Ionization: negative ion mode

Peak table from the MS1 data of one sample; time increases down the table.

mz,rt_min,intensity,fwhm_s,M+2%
647.265,6.54,2.7e1,4,-
789.267,6.54,1.8e1,3,-
180.900,6.54,5.1e0,4,-
663.298,6.55,7.1e0,5,-
503.328,6.55,5.8e0,6,-
843.192,6.55,2.6e0,3,-
478.113,6.55,5.0e1,4,-
183.018,6.55,9.6e0,5,-
603.340,6.57,3.0e1,3,-
612.064,6.57,8.1e0,2,-
103.924,6.59,1.6e1,3,-
791.282,6.59,1.2e1,2,-
179.106,6.59,6.8e0,4,-
881.347,6.59,6.1e0,5,-
158.931,6.59,4.1e0,5,-
146.938,6.60,1.9e1,12,-
145.929,6.61,1.8e1,14,-
173.871,6.61,1.4e1,10,-
178.979,6.61,1.2e1,3,-
135.900,6.61,6.1e0,4,-
476.110,6.62,1.6e1,8,-
162.986,6.63,1.6e1,7,-
134.991,6.63,1.6e1,12,-
100.936,6.64,1.4e1,6,-
611.156,6.65,6.1e0,3,-
171.933,6.65,5.1e0,5,-
102.949,6.66,3.3e1,29,-
661.238,6.66,2.2e1,4,-
144.928,6.66,1.2e1,5,-
647.261,6.67,1.5e1,4,-
145.933,6.67,1.3e1,3,-
114.937,6.67,1.2e1,5,-
341.102,6.68,4.1e0,5,-
492.101,6.69,2.3e1,4,-
438.018,6.69,6.1e0,2,-
645.250,6.70,4.4e1,6,-
601.261,6.70,3.0e1,4,-
444.141,6.70,3.0e1,4,-
491.113,6.70,8.1e0,5,-
101.932,6.70,5.9e0,5,-
